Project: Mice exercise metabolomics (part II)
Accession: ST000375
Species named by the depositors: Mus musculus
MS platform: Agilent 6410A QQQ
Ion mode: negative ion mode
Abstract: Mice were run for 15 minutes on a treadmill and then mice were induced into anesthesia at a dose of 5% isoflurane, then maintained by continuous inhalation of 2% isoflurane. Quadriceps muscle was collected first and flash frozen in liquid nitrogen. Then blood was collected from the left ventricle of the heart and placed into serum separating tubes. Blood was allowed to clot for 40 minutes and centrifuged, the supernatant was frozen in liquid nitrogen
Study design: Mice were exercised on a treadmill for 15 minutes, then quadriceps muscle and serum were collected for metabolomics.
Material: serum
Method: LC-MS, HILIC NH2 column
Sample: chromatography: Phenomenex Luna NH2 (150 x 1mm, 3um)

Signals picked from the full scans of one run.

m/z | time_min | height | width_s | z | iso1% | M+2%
147.040 | 16.28 | 2.0e3 | 10 | - | - | -
131.043 | 16.28 | 1.2e3 | 8 | - | - | -
505.281 | 16.28 | 1.0e3 | 62 | - | - | -
159.855 | 16.28 | 9.4e2 | 10 | - | - | -
116.972 | 16.28 | 7.0e2 | 9 | - | - | -
117.029 | 16.30 | 1.4e3 | 7 | - | - | -
501.271 | 16.30 | 1.1e3 | 10 | - | - | -
256.248 | 16.30 | 9.8e2 | 4 | - | - | -
488.290 | 16.30 | 9.6e2 | 36 | - | - | -
238.992 | 16.31 | 1.8e3 | 4 | - | - | -
287.922 | 16.31 | 1.7e3 | 8 | - | - | -
136.034 | 16.31 | 1.5e3 | 8 | - | - | -
240.016 | 16.31 | 1.5e3 | 9 | - | - | -
317.994 | 16.31 | 1.3e3 | 7 | - | - | -
59.023 | 16.31 | 1.0e3 | 14 | - | - | -
461.286 | 16.31 | 9.4e2 | 20 | - | - | -
172.841 | 16.31 | 7.8e2 | 10 | - | - | -
337.909 | 16.31 | 7.2e2 | 18 | - | - | -
134.903 | 16.33 | 1.5e3 | 8 | - | - | -
143.118 | 16.33 | 1.3e3 | 16 | - | - | -
396.967 | 16.33 | 1.0e3 | 7 | - | - | -
183.012 | 16.33 | 8.3e2 | 7 | - | - | -
513.303 | 16.33 | 7.0e2 | 22 | - | - | -
209.948 | 16.35 | 1.3e3 | 5 | - | - | -
132.876 | 16.35 | 7.7e2 | 13 | - | - | -
477.280 | 16.35 | 7.5e2 | 8 | - | - | -
155.958 | 16.35 | 7.3e2 | 24 | - | - | -
417.087 | 16.36 | 9.4e2 | 4 | - | - | -
312.918 | 16.38 | 1.8e3 | 17 | - | - | -
292.902 | 16.38 | 1.7e3 | 11 | - | - | -
314.920 | 16.38 | 1.1e3 | 13 | - | - | -
214.924 | 16.38 | 1.1e3 | 11 | - | - | -
170.843 | 16.38 | 7.8e2 | 12 | - | - | -
290.922 | 16.38 | 7.0e2 | 7 | - | - | -
299.831 | 16.41 | 1.8e3 | 22 | - | - | -
173.968 | 16.41 | 1.4e3 | 29 | - | - | -
199.182 | 16.41 | 7.4e2 | 11 | - | - | -
332.926 | 16.41 | 7.3e2 | 17 | - | - | -
188.986 | 16.43 | 1.7e3 | 8 | - | - | -
366.895 | 16.43 | 1.1e3 | 20 | - | - | -
208.075 | 16.43 | 1.0e3 | 9 | - | - | -
164.841 | 16.43 | 9.1e2 | 16 | - | - | -
338.901 | 16.43 | 7.2e2 | 13 | - | - | -
477.270 | 16.43 | 7.0e2 | 8 | - | - | -
168.989 | 16.45 | 1.2e3 | 18 | - | - | -
221.848 | 16.45 | 1.1e3 | 17 | - | - | -
325.024 | 16.45 | 9.8e2 | 11 | - | - | -
141.020 | 16.45 | 8.7e2 | 8 | - | - | -
152.993 | 16.45 | 8.3e2 | 8 | - | - | -
433.304 | 16.46 | 1.6e3 | 30 | - | - | -
221.853 | 16.46 | 1.4e3 | 17 | - | - | -
503.287 | 16.46 | 1.4e3 | 13 | - | - | -
335.807 | 16.46 | 8.2e2 | 20 | - | - | -
489.282 | 16.48 | 1.5e3 | 14 | - | - | -
264.044 | 16.48 | 1.0e3 | 8 | - | - | -
333.803 | 16.48 | 9.3e2 | 12 | - | - | -
159.851 | 16.48 | 9.0e2 | 11 | - | - | -
129.024 | 16.48 | 8.4e2 | 11 | - | - | -
130.998 | 16.48 | 8.4e2 | 26 | - | - | -
274.885 | 16.48 | 7.9e2 | 7 | - | - | -
417.077 | 16.48 | 7.8e2 | 12 | - | - | -
272.890 | 16.50 | 1.7e3 | 27 | - | - | -
199.811 | 16.50 | 1.6e3 | 24 | - | - | -
261.061 | 16.50 | 1.0e3 | 14 | - | - | -
208.080 | 16.51 | 1.3e3 | 9 | - | - | -
180.992 | 16.51 | 1.1e3 | 11 | - | - | -
141.025 | 16.51 | 9.5e2 | 25 | - | - | -
323.009 | 16.51 | 8.3e2 | 5 | - | - | -
156.958 | 16.51 | 7.4e2 | 15 | - | - | -
96.972 | 16.53 | 1.1e3 | 12 | - | - | -
444.247 | 16.53 | 9.6e2 | 66 | - | - | -
177.044 | 16.53 | 8.6e2 | 12 | - | - | -
289.915 | 16.53 | 8.1e2 | 9 | - | - | -
170.839 | 16.55 | 9.1e2 | 22 | - | - | -
115.082 | 16.55 | 8.8e2 | 17 | - | - | -
156.954 | 16.55 | 8.4e2 | 17 | - | - | -
132.873 | 16.55 | 7.1e2 | 18 | - | - | -
209.940 | 16.56 | 1.5e3 | 8 | - | - | -
209.069 | 16.56 | 7.0e2 | 7 | - | - | -
136.946 | 16.61 | 1.8e3 | 26 | - | - | -
330.925 | 16.61 | 1.5e3 | 19 | - | - | -
134.902 | 16.61 | 1.1e3 | 12 | - | - | -
461.279 | 16.61 | 1.0e3 | 21 | - | - | -
176.048 | 16.63 | 1.5e3 | 22 | - | - | -
197.962 | 16.63 | 1.3e3 | 12 | - | - | -
396.872 | 16.63 | 1.2e3 | 7 | - | - | -
477.275 | 16.63 | 9.3e2 | 23 | - | - | -
313.917 | 16.63 | 8.0e2 | 27 | - | - | -
470.256 | 16.63 | 7.2e2 | 18 | - | - | -
261.068 | 16.65 | 1.1e3 | 20 | - | - | -
197.968 | 16.65 | 1.1e3 | 8 | - | - | -
333.806 | 16.66 | 9.2e2 | 11 | - | - | -
257.933 | 16.68 | 1.2e3 | 14 | - | - | -
208.077 | 16.68 | 1.1e3 | 10 | - | - | -
501.270 | 16.68 | 1.0e3 | 48 | - | - | -
274.887 | 16.68 | 9.4e2 | 49 | - | - | -
209.075 | 16.68 | 8.1e2 | 5 | - | - | -
212.937 | 16.68 | 7.9e2 | 11 | - | - | -
192.970 | 16.68 | 7.6e2 | 9 | - | - | -
133.013 | 16.68 | 7.5e2 | 7 | - | - | -
155.954 | 16.70 | 1.1e3 | 10 | - | - | -
238.089 | 16.70 | 7.8e2 | 11 | - | - | -
332.919 | 16.70 | 7.2e2 | 7 | - | - | -
310.909 | 16.71 | 1.8e3 | 46 | - | - | -
352.863 | 16.71 | 8.9e2 | 21 | - | - | -
199.175 | 16.71 | 7.1e2 | 29 | - | - | -
249.042 | 16.73 | 1.8e3 | 34 | - | - | -
268.906 | 16.73 | 1.0e3 | 5 | - | - | -
335.802 | 16.73 | 9.9e2 | 22 | - | - | -
211.938 | 16.73 | 8.6e2 | 24 | - | - | -
260.923 | 16.73 | 8.4e2 | 43 | - | - | -
195.043 | 16.73 | 8.1e2 | 20 | - | - | -
156.950 | 16.76 | 1.0e3 | 37 | - | - | -
332.923 | 16.76 | 9.2e2 | 28 | - | - | -
132.872 | 16.76 | 7.7e2 | 21 | - | - | -
164.838 | 16.76 | 7.1e2 | 7 | - | - | -
366.923 | 16.78 | 1.7e3 | 6 | - | - | -
214.919 | 16.78 | 1.5e3 | 47 | - | - | -
138.977 | 16.78 | 1.3e3 | 9 | - | - | -
208.074 | 16.78 | 1.3e3 | 30 | - | - | -
134.898 | 16.78 | 1.3e3 | 6 | - | - | -
171.145 | 16.78 | 9.6e2 | 11 | - | - | -
705.996 | 16.78 | 8.9e2 | 61 | - | - | -
519.280 | 16.78 | 7.0e2 | 12 | - | - | -
285.104 | 16.80 | 1.3e3 | 31 | - | - | -
250.989 | 16.80 | 9.6e2 | 25 | - | - | -
477.268 | 16.81 | 7.3e2 | 15 | - | - | -
195.037 | 16.85 | 9.7e2 | 18 | - | - | -
115.080 | 16.86 | 1.1e3 | 55 | - | - | -
419.038 | 16.88 | 1.4e3 | 9 | - | - | -
383.060 | 16.88 | 1.1e3 | 7 | - | - | -
439.054 | 16.88 | 9.4e2 | 7 | - | - | -
59.017 | 16.90 | 1.2e3 | 54 | - | - | -
170.836 | 16.90 | 1.0e3 | 31 | - | - | -
134.869 | 16.95 | 7.1e2 | 19 | - | - | -
337.903 | 16.96 | 1.0e3 | 38 | - | - | -
249.038 | 16.98 | 1.6e3 | 8 | - | - | -
193.058 | 16.98 | 1.1e3 | 33 | - | - | -
335.802 | 16.98 | 1.1e3 | 66 | - | - | -
339.037 | 16.98 | 9.4e2 | 21 | - | - | -
164.842 | 16.98 | 8.4e2 | 30 | - | - | -
365.894 | 16.98 | 8.1e2 | 9 | - | - | -
116.966 | 16.98 | 7.3e2 | 11 | - | - | -
338.899 | 16.98 | 7.1e2 | 31 | - | - | -
161.845 | 17.03 | 1.2e3 | 24 | - | - | -
256.237 | 17.03 | 1.0e3 | 10 | - | - | -
141.019 | 17.03 | 9.7e2 | 8 | - | - | -
417.076 | 17.03 | 8.7e2 | 25 | - | - | -
173.962 | 17.05 | 1.7e3 | 44 | - | - | -
259.820 | 17.05 | 1.1e3 | 26 | - | - | -
313.911 | 17.05 | 7.2e2 | 16 | - | - | -
171.142 | 17.06 | 1.3e3 | 34 | - | - | -
370.871 | 17.06 | 8.2e2 | 30 | - | - | -
276.935 | 17.06 | 7.2e2 | 9 | - | - | -
196.908 | 17.08 | 1.5e3 | 50 | - | - | -
268.905 | 17.08 | 1.2e3 | 25 | - | - | -
143.111 | 17.08 | 1.2e3 | 40 | - | - | -
159.850 | 17.08 | 8.8e2 | 14 | - | - | -
129.094 | 17.08 | 7.2e2 | 9 | - | - | -
261.060 | 17.10 | 1.2e3 | 6 | - | - | -
290.911 | 17.10 | 9.6e2 | 15 | - | - | -
155.951 | 17.10 | 9.6e2 | 41 | - | - | -
289.919 | 17.11 | 1.0e3 | 10 | - | - | -
274.882 | 17.13 | 8.1e2 | 14 | - | - | -
581.371 | 17.13 | 7.5e2 | 36 | - | - | -
285.104 | 17.15 | 1.2e3 | 8 | - | - | -
257.929 | 17.15 | 1.2e3 | 47 | - | - | -
335.904 | 17.15 | 1.0e3 | 11 | - | - | -
174.960 | 17.16 | 1.9e3 | 56 | - | - | -
285.099 | 17.16 | 1.2e3 | 8 | - | - | -
270.943 | 17.16 | 8.5e2 | 5 | - | - | -
366.896 | 17.18 | 1.8e3 | 21 | - | - | -
219.850 | 17.18 | 1.8e3 | 42 | - | - | -
880.023 | 17.20 | 9.8e2 | 140 | - | - | -
461.275 | 17.20 | 9.4e2 | 20 | - | - | -
172.836 | 17.20 | 7.9e2 | 39 | - | - | -
174.064 | 17.20 | 7.1e2 | 60 | - | - | -
141.022 | 17.21 | 8.7e2 | 26 | - | - | -
134.894 | 17.21 | 7.9e2 | 6 | - | - | -
276.938 | 17.21 | 7.3e2 | 25 | - | - | -
177.044 | 17.23 | 8.4e2 | 28 | - | - | -
335.911 | 17.25 | 1.1e3 | 8 | - | - | -
433.299 | 17.26 | 1.9e3 | 58 | - | - | -
134.871 | 17.26 | 8.9e2 | 18 | - | - | -
250.982 | 17.26 | 7.6e2 | 21 | - | - | -
248.048 | 17.26 | 7.4e2 | 17 | - | - | -
199.809 | 17.28 | 1.5e3 | 51 | - | - | -
289.913 | 17.28 | 1.3e3 | 26 | - | - | -
489.282 | 17.30 | 1.8e3 | 78 | - | - | -
261.067 | 17.30 | 1.2e3 | 7 | - | - | -
219.848 | 17.31 | 1.8e3 | 19 | - | - | -
194.910 | 17.31 | 1.7e3 | 9 | - | - | -
449.293 | 17.31 | 1.1e3 | 207 | - | - | -
407.282 | 17.31 | 7.9e2 | 43 | - | - | -
263.056 | 17.31 | 7.4e2 | 15 | - | - | -
461.278 | 17.33 | 1.1e3 | 17 | - | - | -
290.911 | 17.33 | 1.0e3 | 23 | - | - | -
212.934 | 17.33 | 8.3e2 | 24 | - | - | -
129.097 | 17.33 | 7.1e2 | 23 | - | - | -
396.867 | 17.35 | 1.5e3 | 53 | - | - | -
259.923 | 17.35 | 9.0e2 | 27 | - | - | -
141.020 | 17.35 | 7.6e2 | 17 | - | - | -
327.021 | 17.35 | 6.9e2 | 5 | - | - | -
186.976 | 17.35 | 6.9e2 | 29 | - | - | -
219.853 | 17.36 | 1.8e3 | 11 | - | - | -
195.041 | 17.36 | 8.3e2 | 9 | - | - | -
339.043 | 17.36 | 8.2e2 | 16 | - | - | -
214.917 | 17.38 | 1.9e3 | 20 | - | - | -
230.920 | 17.40 | 7.0e2 | 14 | - | - | -
176.048 | 17.41 | 1.5e3 | 16 | - | - | -
193.057 | 17.41 | 9.9e2 | 9 | - | - | -
157.126 | 17.43 | 1.6e3 | 15 | - | - | -
259.820 | 17.43 | 1.2e3 | 4 | - | - | -
196.908 | 17.43 | 1.1e3 | 5 | - | - | -
333.803 | 17.43 | 1.1e3 | 62 | - | - | -
370.870 | 17.43 | 7.4e2 | 7 | - | - | -
396.870 | 17.45 | 1.5e3 | 14 | - | - | -
198.961 | 17.45 | 1.1e3 | 6 | - | - | -
195.038 | 17.45 | 9.2e2 | 15 | - | - | -
274.058 | 17.45 | 7.4e2 | 9 | - | - | -
156.947 | 17.45 | 7.1e2 | 14 | - | - | -
366.893 | 17.46 | 1.7e3 | 24 | - | - | -
433.297 | 17.46 | 1.7e3 | 24 | 1 | 35 | -
261.062 | 17.46 | 1.1e3 | 28 | - | - | -
417.077 | 17.46 | 7.4e2 | 21 | - | - | -
397.869 | 17.46 | 7.2e2 | 49 | - | - | -
289.913 | 17.48 | 1.1e3 | 7 | - | - | -
193.060 | 17.48 | 9.7e2 | 12 | - | - | -
259.927 | 17.48 | 8.7e2 | 8 | - | - | -
477.271 | 17.48 | 8.5e2 | 32 | - | - | -
115.083 | 17.48 | 7.7e2 | 8 | - | - | -
311.913 | 17.50 | 1.3e3 | 60 | - | - | -
143.113 | 17.50 | 1.1e3 | 24 | - | - | -
256.239 | 17.50 | 8.9e2 | 6 | - | - | -
447.272 | 17.50 | 7.9e2 | 14 | - | - | -
257.930 | 17.53 | 1.5e3 | 37 | - | - | -
161.846 | 17.53 | 9.6e2 | 85 | - | - | -
159.849 | 17.53 | 8.5e2 | 15 | - | - | -
198.957 | 17.55 | 1.2e3 | 13 | - | - | -
335.797 | 17.55 | 1.0e3 | 16 | - | - | -
515.281 | 17.55 | 8.4e2 | 48 | - | - | -
442.871 | 17.56 | 8.3e2 | 43 | - | - | -
174.064 | 17.56 | 7.9e2 | 29 | - | - | -
338.904 | 17.56 | 7.7e2 | 11 | - | - | -
193.061 | 17.58 | 7.6e2 | 4 | - | - | -
268.908 | 17.60 | 1.2e3 | 14 | - | - | -
440.875 | 17.61 | 8.8e2 | 10 | - | - | -
157.130 | 17.63 | 1.4e3 | 8 | - | - | -
209.072 | 17.63 | 8.9e2 | 5 | - | - | -
132.872 | 17.63 | 7.8e2 | 35 | - | - | -
170.838 | 17.66 | 7.9e2 | 32 | - | - | -
115.081 | 17.68 | 9.3e2 | 19 | - | - | -
581.369 | 17.68 | 8.0e2 | 154 | - | - | -
249.041 | 17.70 | 1.9e3 | 40 | - | - | -
289.918 | 17.70 | 9.3e2 | 7 | - | - | -
195.909 | 17.71 | 1.7e3 | 14 | - | - | -
274.886 | 17.71 | 1.4e3 | 25 | - | - | -
198.960 | 17.71 | 8.3e2 | 8 | - | - | -
172.837 | 17.71 | 6.9e2 | 19 | - | - | -
350.865 | 17.73 | 1.6e3 | 14 | 1 | 24 | -
199.811 | 17.73 | 1.5e3 | 13 | - | - | -
259.823 | 17.73 | 9.8e2 | 30 | - | - | -
219.849 | 17.75 | 1.8e3 | 19 | - | - | -
176.900 | 17.75 | 1.5e3 | 13 | - | - | -
116.932 | 17.75 | 1.5e3 | 12 | - | - | -
211.935 | 17.75 | 9.4e2 | 20 | - | - | -
141.020 | 17.75 | 7.9e2 | 25 | - | - | -
397.865 | 17.75 | 7.1e2 | 12 | - | - | -
157.126 | 17.76 | 1.9e3 | 20 | - | - | -
196.909 | 17.76 | 1.9e3 | 13 | - | - | -
274.883 | 17.76 | 1.4e3 | 16 | - | - | -
273.886 | 17.76 | 1.3e3 | 13 | - | - | -
268.906 | 17.76 | 1.3e3 | 14 | - | - | -
143.110 | 17.76 | 1.1e3 | 27 | - | - | -
155.949 | 17.76 | 1.0e3 | 17 | - | - | -
390.258 | 17.76 | 7.6e2 | 52 | - | - | -
198.958 | 17.78 | 1.2e3 | 45 | - | - | -
257.927 | 17.80 | 1.3e3 | 11 | - | - | -
270.901 | 17.80 | 9.6e2 | 13 | - | - | -
209.069 | 17.80 | 9.5e2 | 9 | - | - | -
121.033 | 17.80 | 9.3e2 | 39 | - | - | -
270.940 | 17.80 | 8.4e2 | 18 | - | - | -
396.866 | 17.81 | 1.6e3 | 8 | - | - | -
293.894 | 17.81 | 7.4e2 | 18 | - | - | -
283.268 | 17.83 | 1.8e3 | 69 | - | - | -
199.807 | 17.83 | 1.2e3 | 15 | - | - | -
159.849 | 17.83 | 9.4e2 | 32 | - | - | -
259.818 | 17.85 | 9.6e2 | 11 | - | - | -
250.982 | 17.85 | 8.9e2 | 17 | - | - | -
504.284 | 17.86 | 7.9e2 | 88 | - | - | -
156.949 | 17.88 | 8.3e2 | 24 | - | - | -
230.917 | 17.88 | 7.2e2 | 31 | - | - | -
490.289 | 17.88 | 7.0e2 | 6 | - | - | -
249.040 | 17.90 | 2.0e3 | 57 | - | - | -
327.024 | 17.90 | 7.3e2 | 9 | - | - | -
289.912 | 17.91 | 1.3e3 | 17 | - | - | -
177.041 | 17.91 | 8.6e2 | 21 | - | - | -
193.057 | 17.93 | 9.0e2 | 12 | - | - | -
375.802 | 17.93 | 7.3e2 | 71 | - | - | -
447.269 | 17.93 | 7.1e2 | 15 | - | - | -
325.024 | 17.95 | 1.6e3 | 129 | - | - | -
505.279 | 17.95 | 9.9e2 | 62 | - | - | -
284.270 | 17.95 | 7.1e2 | 17 | - | - | -
285.106 | 17.96 | 1.2e3 | 11 | - | - | -
352.862 | 17.96 | 8.8e2 | 61 | - | - | -
219.846 | 17.98 | 1.9e3 | 11 | - | - | -
176.050 | 17.98 | 1.6e3 | 70 | - | - | -
260.923 | 17.98 | 8.8e2 | 103 | - | - | -
311.912 | 18.00 | 1.3e3 | 26 | - | - | -
259.820 | 18.00 | 9.6e2 | 23 | - | - | -
434.300 | 18.00 | 7.0e2 | 15 | - | - | -
259.924 | 18.01 | 9.6e2 | 42 | - | - | -
250.984 | 18.03 | 7.9e2 | 10 | - | - | -
327.019 | 18.05 | 7.0e2 | 17 | - | - | -
174.061 | 18.06 | 8.1e2 | 38 | - | - | -
366.891 | 18.08 | 1.9e3 | 50 | - | - | -
116.966 | 18.08 | 9.6e2 | 52 | - | - | -
221.846 | 18.10 | 1.5e3 | 122 | - | - | -
335.797 | 18.10 | 1.0e3 | 16 | - | - | -
141.018 | 18.11 | 8.2e2 | 17 | - | - | -
174.959 | 18.13 | 1.9e3 | 39 | - | - | -
347.043 | 18.13 | 1.4e3 | 8 | - | - | -
338.900 | 18.13 | 1.0e3 | 17 | - | - | -
212.936 | 18.15 | 8.4e2 | 37 | - | - | -
170.839 | 18.15 | 7.6e2 | 21 | - | - | -
257.927 | 18.18 | 1.7e3 | 12 | - | - | -
171.143 | 18.18 | 1.2e3 | 41 | - | - | -
195.037 | 18.18 | 8.9e2 | 21 | - | - | -
474.847 | 18.18 | 8.4e2 | 40 | - | - | -
294.894 | 18.18 | 7.3e2 | 11 | - | - | -
335.908 | 18.20 | 1.3e3 | 79 | - | - | -
143.113 | 18.20 | 1.1e3 | 13 | - | - | -
249.044 | 18.21 | 1.8e3 | 13 | - | - | -
268.907 | 18.21 | 1.0e3 | 14 | - | - | -
214.917 | 18.23 | 1.9e3 | 36 | - | - | -
196.907 | 18.23 | 1.7e3 | 55 | - | - | -
170.835 | 18.23 | 7.2e2 | 20 | - | - | -
314.910 | 18.25 | 1.2e3 | 11 | - | - | -
259.922 | 18.25 | 1.2e3 | 10 | - | - | -
250.984 | 18.25 | 8.2e2 | 10 | - | - | -
177.041 | 18.25 | 8.0e2 | 7 | - | - | -
330.927 | 18.26 | 1.9e3 | 12 | - | - | -
121.036 | 18.26 | 7.1e2 | 18 | - | - | -
196.910 | 18.28 | 1.4e3 | 20 | - | - | -
311.914 | 18.28 | 1.0e3 | 9 | - | - | -
290.913 | 18.30 | 1.2e3 | 47 | - | - | -
116.968 | 18.30 | 9.6e2 | 11 | - | - | -
442.875 | 18.30 | 8.0e2 | 14 | - | - | -
444.244 | 18.30 | 8.0e2 | 69 | - | - | -
152.944 | 18.30 | 7.1e2 | 9 | - | - | -
339.037 | 18.33 | 9.1e2 | 76 | - | - | -
417.075 | 18.35 | 7.3e2 | 45 | - | - | -
186.975 | 18.36 | 8.3e2 | 14 | - | - | -
174.064 | 18.36 | 7.1e2 | 17 | - | - | -
637.354 | 18.38 | 8.9e2 | 19 | - | - | -
365.895 | 18.38 | 8.3e2 | 8 | - | - | -
505.284 | 18.38 | 7.3e2 | 9 | - | - | -
219.849 | 18.40 | 1.8e3 | 36 | - | - | -
434.298 | 18.40 | 7.4e2 | 34 | - | - | -
219.852 | 18.41 | 1.7e3 | 10 | - | - | -
285.104 | 18.41 | 1.4e3 | 29 | - | - | -
333.805 | 18.41 | 8.4e2 | 7 | - | - | -
338.901 | 18.43 | 9.2e2 | 23 | - | - | -
343.075 | 18.43 | 7.7e2 | 6 | - | - | -
157.127 | 18.45 | 1.6e3 | 50 | - | - | -
259.926 | 18.45 | 1.0e3 | 12 | - | - | -
501.268 | 18.46 | 1.3e3 | 103 | - | - | -
261.061 | 18.46 | 1.3e3 | 73 | - | - | -
189.043 | 18.46 | 8.2e2 | 9 | - | - | -
230.923 | 18.46 | 7.9e2 | 12 | - | - | -
331.925 | 18.46 | 7.0e2 | 6 | - | - | -
272.888 | 18.48 | 1.4e3 | 44 | - | - | -
289.913 | 18.48 | 1.2e3 | 33 | - | - | -
177.043 | 18.48 | 1.0e3 | 12 | - | - | -
203.061 | 18.48 | 7.0e2 | 9 | - | - | -
270.941 | 18.50 | 8.0e2 | 9 | - | - | -
461.276 | 18.51 | 1.3e3 | 79 | - | - | -
423.280 | 18.51 | 7.0e2 | 11 | - | - | -
143.111 | 18.53 | 1.3e3 | 29 | - | - | -
199.808 | 18.53 | 1.3e3 | 33 | - | - | -
211.935 | 18.53 | 1.1e3 | 36 | - | - | -
268.906 | 18.53 | 9.6e2 | 27 | - | - | -
460.238 | 18.53 | 8.8e2 | 11 | - | - | -
488.288 | 18.53 | 8.6e2 | 28 | - | - | -
121.033 | 18.53 | 8.5e2 | 38 | - | - | -
332.919 | 18.55 | 1.0e3 | 109 | - | - | -
170.837 | 18.56 | 7.8e2 | 23 | - | - | -
141.020 | 18.56 | 7.6e2 | 23 | - | - | -
160.844 | 18.58 | 1.9e3 | 15 | - | - | -
214.919 | 18.58 | 1.7e3 | 36 | - | - | -
294.893 | 18.58 | 7.1e2 | 37 | - | - | -
155.951 | 18.60 | 1.2e3 | 57 | - | - | -
335.801 | 18.60 | 1.1e3 | 37 | - | - | -
212.932 | 18.60 | 9.6e2 | 11 | - | - | -
313.910 | 18.60 | 9.3e2 | 66 | - | - | -
176.048 | 18.61 | 1.5e3 | 13 | - | - | -
337.902 | 18.61 | 1.3e3 | 70 | - | - | -
199.806 | 18.61 | 1.0e3 | 8 | - | - | -
442.870 | 18.61 | 8.1e2 | 46 | - | - | -
519.274 | 18.61 | 7.1e2 | 4 | - | - | -
